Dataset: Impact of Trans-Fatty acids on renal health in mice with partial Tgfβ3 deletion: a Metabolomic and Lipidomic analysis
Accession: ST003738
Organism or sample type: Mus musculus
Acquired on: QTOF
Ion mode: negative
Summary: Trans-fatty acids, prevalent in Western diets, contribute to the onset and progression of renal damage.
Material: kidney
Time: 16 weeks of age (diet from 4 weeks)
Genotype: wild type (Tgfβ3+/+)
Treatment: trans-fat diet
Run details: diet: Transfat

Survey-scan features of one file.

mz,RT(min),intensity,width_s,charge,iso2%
273.910,0.78,6.1e3,5,-,-
241.012,0.78,6.0e3,10,-,-
530.141,0.78,5.3e3,7,1,-
149.898,0.78,5.1e3,5,-,-
215.888,0.78,4.7e3,4,-,-
171.006,0.78,4.6e3,12,-,-
288.877,0.78,4.2e3,5,-,-
187.007,0.78,4.1e3,6,-,-
309.887,0.78,3.9e3,5,-,-
128.877,0.78,3.9e3,14,-,-
170.869,0.78,3.6e3,6,-,-
89.025,0.79,2.1e4,7,-,-
955.972,0.79,1.8e4,10,1,37
187.042,0.79,1.6e4,5,-,-
346.127,0.79,1.4e4,6,1,-
115.021,0.79,8.1e3,5,-,-
219.845,0.79,6.3e3,6,-,-
157.845,0.79,6.2e3,6,-,-
159.843,0.79,5.2e3,6,-,-
650.139,0.79,5.2e3,4,1,42
267.945,0.79,4.6e3,7,-,-
178.920,0.81,9.1e3,6,-,-
660.168,0.81,7.1e3,6,1,-
363.926,0.81,4.9e3,8,1,77
289.906,0.81,3.5e3,9,-,-
302.101,0.83,4.2e4,11,1,2
91.912,0.83,4.3e3,13,-,-
180.918,0.83,3.3e3,7,-,-
134.865,0.84,3.9e3,12,-,-
382.003,0.84,3.7e3,5,1,-
213.056,0.86,9.1e3,10,-,-
126.880,0.86,6.5e3,13,-,-
328.957,0.86,4.8e3,12,-,-
230.986,0.86,3.5e3,11,-,-
340.997,0.86,3.4e3,11,-,-
121.029,0.89,5.5e3,12,-,-
92.920,0.89,4.4e3,37,-,-
93.035,0.89,4.2e3,11,-,-
126.996,0.91,6.1e4,5,1,31
262.971,0.91,7.8e3,6,1,-
465.980,0.91,4.6e3,6,1,52
136.910,0.91,3.9e3,59,-,-
399.922,0.91,3.7e3,4,-,-
180.974,0.93,1.3e4,506,-,-
288.971,0.93,6.0e3,5,-,-
260.976,0.93,4.0e3,5,-,-
136.984,0.94,1.3e4,370,-,-
409.109,0.98,4.0e3,15,-,-
558.120,1.04,6.3e3,5,1,-
269.123,1.09,5.2e3,5,1,-
347.093,1.11,4.1e3,15,1,-
289.087,1.16,7.6e3,16,1,-
283.137,1.21,3.3e3,7,1,-
206.988,1.36,4.3e3,9,-,-
96.961,1.41,2.2e4,266,-,-
265.148,1.43,1.1e5,6,1,5
297.153,1.51,1.9e4,6,1,6
309.175,1.59,4.6e4,5,1,-
666.060,1.66,5.2e3,15,1,-
353.201,1.69,2.6e4,6,1,5
397.227,1.73,1.3e4,6,1,9
206.988,1.74,5.2e3,20,1,-
441.253,1.76,6.6e3,6,1,8
311.169,1.78,7.0e4,6,1,5
325.185,1.81,9.9e4,15,1,5
297.244,1.81,8.0e3,10,1,-
180.989,1.84,4.7e3,28,-,-
329.030,1.88,8.8e3,510,-,-
293.180,1.94,4.3e4,6,1,5
507.273,2.04,4.4e3,9,1,-
303.233,2.18,5.2e3,7,1,-
500.279,2.19,4.0e4,7,1,6
612.331,2.19,1.6e4,9,1,-
544.268,2.21,5.3e3,17,1,-
588.331,2.23,2.7e4,9,1,-
564.332,2.23,2.6e4,10,1,7
504.310,2.23,3.4e3,22,1,-
528.310,2.23,3.4e3,10,1,-
337.206,2.24,1.4e4,7,1,-
524.279,2.31,2.0e4,7,1,6
500.279,2.36,4.5e4,8,1,5
476.279,2.36,6.9e3,10,1,11
381.232,2.38,7.9e3,7,1,8
255.011,2.41,7.1e3,495,-,-
425.258,2.44,3.8e3,9,1,-
483.273,2.46,7.6e3,8,1,8
339.201,2.51,4.3e4,8,1,5
509.289,2.54,4.1e3,10,1,-
206.988,2.56,5.4e3,11,-,-
590.346,2.56,4.6e3,10,1,-
452.279,2.63,1.8e4,8,1,4
496.268,2.71,5.4e3,18,1,-
540.332,2.73,5.0e4,11,1,5
480.310,2.74,8.2e3,12,1,-
178.978,2.76,6.6e3,882,-,-
321.211,2.78,4.3e3,9,-,-
526.294,2.83,3.8e3,8,1,-
206.988,2.84,5.3e3,14,-,-
180.989,2.93,4.9e3,12,-,-
478.295,2.96,3.1e4,14,1,-
685.402,3.04,4.5e3,8,1,-
567.350,3.09,4.3e3,21,-,-
566.347,3.14,1.3e4,22,-,-
522.284,3.14,1.2e4,20,1,-
206.988,3.18,5.6e3,22,-,-
436.284,3.19,6.6e3,8,1,-
180.989,3.21,5.6e3,14,-,-
226.998,3.29,4.1e3,328,-,-
599.321,3.34,1.1e4,9,1,8
356.030,3.36,3.9e3,491,-,-
526.352,3.46,4.4e3,18,1,-
480.310,3.48,4.4e3,10,1,-
462.300,3.56,8.2e3,19,1,-
134.988,3.63,7.4e3,612,-,-
500.208,3.66,1.0e4,9,1,-
327.234,3.81,1.4e4,9,1,4
480.310,3.83,4.4e4,9,1,4
303.233,3.89,2.3e4,8,1,-
524.300,3.93,3.0e4,22,1,6
437.268,3.93,3.4e3,25,1,-
508.341,3.98,4.0e3,17,1,-
568.363,4.01,2.9e4,16,1,-
391.209,4.41,4.7e3,11,-,-
401.163,4.41,4.2e3,12,1,21
417.208,4.41,4.0e3,11,1,-
432.182,4.41,3.6e3,11,1,-
464.315,4.63,4.7e3,12,1,-
180.988,4.64,5.1e3,347,-,-
329.249,4.68,3.8e3,8,1,-
252.997,4.81,6.0e3,492,1,-
281.249,4.94,3.6e3,20,1,-
492.195,4.99,3.5e3,9,1,35
502.224,5.01,1.1e4,9,1,7
206.988,5.01,5.0e3,9,-,-
473.274,5.01,3.7e3,11,1,-
465.305,5.51,6.4e4,12,1,8
281.010,5.79,1.1e4,502,-,-
206.988,5.94,5.7e3,15,-,-
445.239,6.28,3.8e3,11,1,-
283.264,6.29,4.2e3,13,1,-
429.195,6.29,3.6e3,12,1,29
206.988,6.58,5.1e3,18,-,-
270.971,7.06,4.4e3,574,-,-
206.987,7.19,4.9e3,9,-,-
532.022,7.74,5.8e3,511,-,-
754.077,7.89,3.5e3,569,-,-
383.983,8.11,3.1e4,512,-,-
458.003,8.13,9.6e3,511,-,-
429.048,8.19,3.4e3,511,-,-
254.937,8.28,3.9e3,296,-,-
294.994,8.44,5.7e3,512,-,-
385.982,8.81,5.0e3,493,-,-
299.936,8.81,3.7e3,467,1,-
459.005,8.89,3.4e3,490,-,-
447.976,8.93,4.7e3,430,-,-
224.965,9.06,4.6e3,615,-,-
355.029,9.09,1.5e4,511,-,-
375.951,9.18,5.2e3,295,-,-
373.954,9.24,1.0e4,462,-,-
190.929,9.43,7.5e3,775,1,-
576.276,9.43,5.7e3,16,1,-
547.323,9.44,4.3e4,15,1,7
566.247,9.44,2.0e4,18,1,39
521.323,9.44,1.6e4,13,1,7
556.218,9.44,1.5e4,21,1,68
994.936,9.44,8.8e3,143,1,-
533.343,9.44,4.7e3,14,-,-
519.327,9.44,4.6e3,14,1,-
174.956,9.46,1.2e4,666,-,-
158.979,9.46,3.5e3,437,-,-
307.856,9.46,3.5e3,685,-,-
887.670,9.48,3.6e3,11,1,25
776.499,9.96,2.1e4,15,1,16
281.010,10.04,9.4e3,247,-,-
356.030,10.06,3.5e3,226,-,-
180.987,10.06,3.3e3,15,-,-
329.030,10.08,5.2e3,171,1,-
904.600,10.19,1.1e4,13,1,17
355.029,10.44,1.3e4,231,-,-
252.997,10.46,4.4e3,218,-,-
180.988,10.51,3.7e3,26,-,-
255.010,10.61,3.8e3,233,-,-
447.975,10.83,4.9e3,247,-,-
922.610,10.89,4.4e3,11,1,18
1068.668,11.13,7.7e3,12,1,23
778.515,11.24,2.7e4,14,1,19
180.987,11.26,3.3e3,34,-,-
745.551,11.41,4.7e4,30,1,11
906.616,11.41,1.5e4,13,1,19
813.537,11.41,4.0e3,35,1,-
254.937,11.98,4.4e3,249,-,-
373.954,12.01,1.2e4,243,-,-
375.951,12.03,5.7e3,240,-,-
328.956,12.03,5.3e3,232,-,-
744.563,12.11,4.9e3,13,-,-
580.495,12.23,1.9e4,15,1,8
264.966,12.48,5.8e3,364,-,-
459.004,12.49,3.9e3,260,-,-
883.538,12.51,6.0e3,33,1,-
747.569,12.53,4.4e5,21,1,8
